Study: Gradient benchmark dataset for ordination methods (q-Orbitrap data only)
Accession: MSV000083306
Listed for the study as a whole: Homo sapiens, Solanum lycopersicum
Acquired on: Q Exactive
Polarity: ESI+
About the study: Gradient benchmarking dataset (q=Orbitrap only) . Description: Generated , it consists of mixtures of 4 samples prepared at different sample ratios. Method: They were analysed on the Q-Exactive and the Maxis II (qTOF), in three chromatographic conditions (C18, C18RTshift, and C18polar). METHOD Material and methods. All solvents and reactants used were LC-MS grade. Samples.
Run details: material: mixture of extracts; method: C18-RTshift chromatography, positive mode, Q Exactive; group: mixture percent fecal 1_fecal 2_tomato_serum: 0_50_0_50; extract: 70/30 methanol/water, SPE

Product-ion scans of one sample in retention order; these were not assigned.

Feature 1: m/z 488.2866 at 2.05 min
110.0713	19%
160.0874	5%
167.8654	4%
168.1020	4%
178.0976	45%
180.1030	6%
184.1087	6%
196.1081	100%
345.1439	6%
353.0968	4%
488.2854	45%

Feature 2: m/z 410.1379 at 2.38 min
105.0499	5%
260.0287	26%
261.0320	30%
287.0300	5%
288.0237	61%
289.0271	100%
303.9106	5%
320.0512	24%
321.0537	41%
348.0839	11%
349.0863	17%
366.0921	5%
367.0952	18%
410.1372	24%

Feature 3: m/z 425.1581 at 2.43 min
88.0346	6%
107.0851	7%
133.0649	19%
137.0601	6%
145.1003	6%
270.1625	6%
299.1753	10%
300.1828	22%
301.1855	9%
387.6859	8%
408.6726	6%
422.4752	8%
425.1570	100%

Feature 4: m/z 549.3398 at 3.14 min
86.0959	3%
131.0858	2%
136.1124	4%
166.0861	6%
241.1703	3%
257.1655	3%
285.1587	4%
299.1751	28%
300.1834	52%
301.1910	5%
424.2609	7%
425.2693	5%
531.3251	3%
549.3376	100%

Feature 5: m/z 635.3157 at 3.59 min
164.0475	5%
206.0501	5%
224.0596	55%
242.0702	33%
254.0701	10%
331.1391	32%
343.1424	21%
349.1441	100%
367.1545	41%
372.1631	4%
385.1426	8%
456.2179	15%
510.2276	32%
635.3190	47%

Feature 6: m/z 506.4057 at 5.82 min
73.0287	6%
104.1071	100%
132.1020	14%
506.4054	66%

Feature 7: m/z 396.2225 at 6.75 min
90.9478	4%
131.0002	5%
173.0110	5%
174.9901	4%
189.0063	6%
215.0574	11%
271.0824	8%
333.1518	8%
335.1671	34%
337.1828	100%
353.1774	6%
355.1937	63%
373.1891	12%
378.2094	8%

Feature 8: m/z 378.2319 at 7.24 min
337.2053	41%
355.2161	100%
373.2263	16%
378.2325	6%

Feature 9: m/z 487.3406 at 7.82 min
187.0367	100%
469.3247	18%
487.3364	64%

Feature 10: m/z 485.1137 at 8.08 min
187.0369	3%
321.2767	36%
322.2809	8%
485.1134	100%

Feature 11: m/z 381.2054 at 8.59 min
116.9720	67%
116.9846	34%
131.0002	31%
143.0002	23%
145.0159	24%
173.0111	32%
174.9902	100%
177.0061	30%
189.0058	73%
203.0213	22%
299.1522	22%
317.1628	91%
335.1732	83%
353.1830	22%

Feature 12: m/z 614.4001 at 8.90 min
72.9376	8%
90.9478	8%
113.9765	7%
131.0702	8%
151.9769	8%
165.9714	8%
255.0663	6%
275.0732	9%
277.0893	11%
278.0969	8%
291.1062	7%
316.1480	6%
332.1429	11%
334.1593	100%

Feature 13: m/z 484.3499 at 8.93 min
142.1262	1%
181.8829	1%
188.0718	1%
199.8106	2%
321.2766	22%
326.7007	2%
380.0862	1%
399.3249	2%
400.3286	3%
427.4326	2%
466.3346	2%
484.3478	100%

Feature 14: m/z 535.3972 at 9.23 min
81.0702	9%
234.9556	6%
283.1861	7%
284.1254	6%
311.2195	18%
368.3348	6%
535.3954	100%

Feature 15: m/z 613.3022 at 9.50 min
103.0392	11%
304.0100	3%
350.8196	4%
613.3021	100%

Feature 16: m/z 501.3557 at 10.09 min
81.0703	8%
105.0705	8%
151.0748	10%
159.1171	7%
165.0910	9%
175.0727	13%
191.1064	19%
219.0628	24%
276.0180	7%
305.2808	8%
376.3193	10%
457.3654	18%
483.3419	20%
501.3507	100%

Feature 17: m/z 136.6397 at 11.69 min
81.0701	100%
91.0545	31%
95.0605	27%
95.0856	79%
109.0765	41%
109.1013	35%

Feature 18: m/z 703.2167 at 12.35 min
73.0470	15%
86.0965	21%
91.0576	29%
167.0560	9%
184.0736	100%
223.0641	9%
225.0431	12%
285.0104	15%
299.0618	13%
300.0614	8%
355.0709	11%
356.0718	13%
359.0291	10%
360.0289	10%

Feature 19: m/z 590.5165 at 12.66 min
81.0699	11%
95.0852	8%
106.9824	6%
109.1019	6%
434.8293	7%
572.4344	10%
590.5138	100%

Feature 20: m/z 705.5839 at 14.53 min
134.9814	10%
181.8458	5%
593.4537	10%
705.5813	100%

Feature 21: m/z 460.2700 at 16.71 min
107.0855	12%
119.0856	100%
135.0805	21%

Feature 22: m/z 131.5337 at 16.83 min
73.0287	25%
78.9991	4%
88.0043	100%
97.0096	21%
115.9641	30%
116.9721	6%

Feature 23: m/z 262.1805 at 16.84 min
84.9599	67%
90.9766	3%
102.9705	11%
120.9809	5%
189.0910	5%
217.9021	4%
220.8836	4%
228.8890	4%
238.8752	6%
244.8877	3%
245.1537	4%
256.8835	21%
262.1803	100%

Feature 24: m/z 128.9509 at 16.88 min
77.0014	14%
85.0070	33%
86.0066	100%
95.0118	7%
111.9685	39%
